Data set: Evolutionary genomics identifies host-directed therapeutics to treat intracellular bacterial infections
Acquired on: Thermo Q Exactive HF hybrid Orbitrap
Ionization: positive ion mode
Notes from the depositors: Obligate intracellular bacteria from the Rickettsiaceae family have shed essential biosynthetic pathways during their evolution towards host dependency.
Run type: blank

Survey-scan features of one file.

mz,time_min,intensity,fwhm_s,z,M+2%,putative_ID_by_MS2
535.335,1.35,1.5e6,2,2,-,
212.164,1.35,1.4e6,2,-,-,
189.148,1.37,4.8e6,2,1,-,C10H21O3+
171.138,1.37,4.3e6,2,1,-,
74.096,1.37,3.3e6,2,-,-,
216.159,1.37,2.1e6,1,-,-,
198.149,1.37,2.0e6,1,-,-,
284.058,1.37,1.6e6,2,-,-,
170.117,1.37,4.9e6,2,-,-,
209.138,1.37,4.4e6,2,-,-,C9H21O5+
188.128,1.37,4.1e6,2,-,-,
238.165,1.37,1.3e6,2,-,-,
108.126,1.38,1.1e7,1,1,-,
368.425,1.38,8.2e6,2,1,-,
97.040,1.38,6.9e6,2,-,-,
304.300,1.38,3.8e6,2,-,-,
116.082,1.38,3.1e6,2,-,-,
332.331,1.38,3.0e6,2,-,-,
340.394,1.38,2.7e6,2,-,-,
405.824,1.38,2.3e6,9,-,-,
298.347,1.38,2.2e6,2,-,-,
326.378,1.38,2.2e6,2,-,-,
312.362,1.38,1.9e6,1,-,-,
106.113,1.38,1.9e6,1,-,-,
195.123,1.39,1.8e8,2,1,1,
110.020,1.39,5.6e7,4,1,-,
141.959,1.39,4.2e7,5,-,-,
239.149,1.39,3.8e7,1,1,-,C10H23O6+
256.175,1.39,3.1e7,1,1,-,C10H22O6 [M+NH4]+
300.201,1.39,2.8e7,1,1,-,C12H26O7 [M+NH4]+
212.149,1.39,2.7e7,2,1,1,
344.228,1.39,1.6e7,1,1,-,
388.254,1.39,1.1e7,1,1,-,C16H34O9 [M+NH4]+
432.280,1.39,7.9e6,1,1,-,
283.175,1.39,6.8e6,1,1,-,
97.969,1.39,6.8e6,6,-,-,
181.988,1.39,6.4e6,11,-,-,
476.306,1.39,5.0e6,1,1,-,
370.368,1.39,4.4e6,2,1,-,
112.112,1.39,4.3e6,22,-,-,C7H14N+
359.818,1.39,3.9e6,7,-,-,
342.336,1.39,3.6e6,3,1,-,
200.996,1.39,3.5e6,3,-,-,
60.045,1.39,3.4e6,2,-,-,
109.022,1.39,3.4e6,4,-,-,
284.331,1.39,3.4e6,2,-,-,
258.279,1.39,3.3e6,2,1,-,
760.584,1.39,2.9e6,3,1,-,
133.086,1.39,2.8e6,2,-,-,
520.333,1.39,2.8e6,2,-,-,
240.180,1.39,2.5e6,2,-,-,
398.399,1.39,2.3e6,1,1,-,
109.522,1.39,2.3e6,4,-,-,
407.824,1.39,2.1e6,8,-,-,
758.569,1.39,2.0e6,3,1,-,
107.120,1.39,1.9e6,1,-,-,
564.359,1.39,1.9e6,2,-,-,
177.112,1.39,1.8e6,1,-,-,
286.891,1.39,1.7e6,5,-,-,
786.600,1.39,1.4e6,2,1,-,
98.512,1.39,3.1e7,3,-,-,
113.964,1.39,1.3e7,8,-,-,
89.507,1.39,7.0e6,4,-,-,
110.522,1.39,4.5e6,2,-,-,
753.613,1.39,1.5e6,3,1,-,
150.085,1.40,1.3e7,2,1,-,
230.248,1.40,5.9e6,3,1,-,
118.065,1.40,4.3e6,8,1,-,
732.553,1.40,2.4e6,3,1,25,
74.096,1.40,3.9e6,2,-,-,
327.918,1.40,2.3e6,7,-,-,
505.749,1.40,1.8e6,4,1,-,
314.305,1.40,1.8e6,3,-,-,
83.060,1.41,2.3e6,6,1,-,
151.096,1.42,2.6e7,2,1,-,
168.123,1.42,1.1e7,2,1,-,
102.128,1.42,4.6e6,32,1,-,C6H16N+
84.081,1.42,3.8e6,3,1,-,
89.060,1.42,1.9e6,4,-,-,
112.112,1.42,6.3e6,6,-,-,C7H14N+
102.091,1.43,1.5e6,2,-,-,
79.021,1.44,8.1e6,2,1,5,
123.055,1.44,2.7e6,8,1,-,Nicotinamide; C6H6N2O [M+H]+
97.969,1.46,4.8e6,5,-,-,
138.995,1.47,1.1e7,17,-,-,
112.112,1.50,5.2e6,17,-,-,C7H14N+
74.096,1.51,4.5e6,4,-,-,
113.964,1.55,4.9e6,5,-,-,
74.096,1.55,4.0e6,8,-,-,
318.886,1.56,2.1e6,22,-,-,
80.049,1.56,1.8e6,25,1,-,
172.956,1.57,4.9e6,39,-,-,
121.040,1.57,2.4e6,3,-,-,
213.983,1.57,1.3e6,30,1,31,
121.040,1.60,2.7e6,2,-,-,
141.959,1.61,2.1e7,7,-,-,
139.988,1.61,4.5e6,4,-,-,
97.969,1.61,3.4e6,9,-,-,
98.512,1.62,6.2e6,9,-,-,
97.969,1.62,3.4e6,2,-,-,
174.953,1.67,1.5e6,42,-,-,
131.162,1.68,5.8e6,2,1,-,
139.050,1.73,6.0e6,17,1,-,
139.988,1.73,4.5e6,16,-,-,
113.964,1.73,4.1e6,2,-,-,
83.060,1.73,1.4e6,5,-,-,
114.091,1.73,1.3e6,33,1,-,
121.040,1.73,3.2e6,4,1,-,
98.512,1.74,5.6e6,3,-,-,
113.964,1.76,4.0e6,7,-,-,
130.159,1.77,1.3e8,8,-,-,
121.040,1.77,3.2e6,6,-,-,
159.969,1.79,2.8e6,6,-,-,
97.969,1.80,2.4e6,8,-,-,
131.162,1.81,1.2e7,16,1,-,
112.112,1.81,4.5e6,3,-,-,C7H14N+
197.980,1.84,1.5e6,26,1,10,
171.993,1.84,1.5e6,9,-,-,
199.975,1.85,2.2e7,27,-,-,
201.976,1.85,4.6e6,26,1,41,
241.002,1.85,3.9e6,12,1,24,
299.912,1.85,3.2e6,14,-,-,
274.274,1.85,2.6e6,21,1,-,
169.977,1.85,1.8e6,12,-,-,
316.903,1.85,1.7e6,21,-,-,
130.163,1.86,1.4e6,8,-,-,
112.112,1.88,5.2e6,4,-,-,C7H14N+
113.964,1.88,3.2e6,3,1,-,
158.949,1.88,1.7e6,28,-,-,
83.060,1.90,1.5e6,12,-,-,
112.112,1.91,4.6e6,5,-,-,C7H14N+
74.096,1.91,4.3e6,17,-,-,
141.959,1.92,1.4e7,4,-,-,
111.020,1.92,1.5e6,28,-,-,
97.969,1.94,2.2e6,3,-,-,
139.988,1.95,3.3e6,27,-,-,
102.128,1.95,3.1e6,9,-,-,C6H16N+
111.020,1.95,1.4e6,2,-,-,
113.964,1.97,2.6e6,2,1,-,
141.959,1.97,1.2e7,5,-,-,
113.964,1.99,2.7e6,3,1,-,
97.969,1.99,1.9e6,2,-,-,
113.964,2.03,2.4e6,3,-,-,
100.076,2.03,2.4e6,5,-,-,
112.112,2.04,4.5e6,7,-,-,C7H14N+
102.128,2.04,3.2e6,3,-,-,
141.959,2.05,1.0e7,3,-,-,
100.076,2.06,2.6e6,2,-,-,
113.964,2.10,2.4e6,7,-,-,
112.112,2.10,4.6e6,3,-,-,C7H14N+
102.128,2.15,3.1e6,5,-,-,C6H16N+
112.112,2.16,4.4e6,3,-,-,C7H14N+
80.049,2.19,1.6e6,23,-,-,
112.112,2.19,4.7e6,2,-,-,C7H14N+
100.076,2.19,2.6e6,9,-,-,
83.060,2.21,1.5e6,5,-,-,C4H7N2+
118.065,2.22,4.0e6,15,-,-,
98.512,2.25,2.7e6,7,-,-,
141.959,2.26,1.0e7,4,1,-,
141.959,2.28,1.1e7,6,1,6,
112.112,2.28,5.0e6,4,-,-,C7H14N+
102.128,2.30,2.9e6,6,-,-,
113.964,2.32,2.1e6,7,-,-,
118.065,2.34,4.4e6,4,-,-,
74.096,2.35,4.4e6,28,-,-,
97.969,2.35,1.8e6,7,-,-,
112.112,2.35,4.6e6,4,-,-,C7H14N+
141.959,2.41,1.0e7,4,-,-,
118.065,2.41,4.2e6,6,-,-,
74.096,2.42,3.9e6,3,-,-,
100.076,2.42,2.7e6,23,-,-,
113.964,2.42,2.1e6,2,-,-,
142.134,2.44,2.0e6,8,1,-,
80.049,2.45,1.6e6,8,-,-,
74.096,2.47,4.2e6,16,-,-,
130.159,2.54,1.1e7,3,1,-,
112.112,2.56,7.2e6,14,1,-,C7H14N+
80.050,2.56,1.3e6,3,-,-,
118.065,2.57,4.2e6,6,-,-,
102.128,2.60,3.1e6,12,-,-,C6H16N+
61.040,2.63,8.3e6,4,-,-,
61.040,2.66,8.8e6,2,-,-,
102.128,2.66,3.1e6,5,-,-,C6H16N+
113.964,2.66,1.5e6,5,-,-,
118.065,2.67,4.1e6,12,-,-,
61.040,2.69,1.0e7,2,-,-,
141.958,2.69,6.3e6,3,-,-,
100.076,2.69,2.5e6,9,-,-,
102.128,2.70,3.3e6,5,-,-,C6H16N+
80.050,2.70,1.4e6,2,-,-,
61.040,2.72,1.0e7,2,1,-,
61.040,2.75,1.0e7,4,-,-,
191.962,2.75,1.5e6,14,-,-,
141.959,2.76,6.0e6,3,-,-,
74.096,2.76,4.0e6,4,-,-,
201.991,2.76,3.4e6,13,-,-,
61.040,2.78,1.1e7,2,-,-,
102.128,2.79,3.4e6,7,-,-,C6H16N+
74.096,2.79,3.5e6,2,-,-,
100.076,2.80,2.6e6,6,-,-,
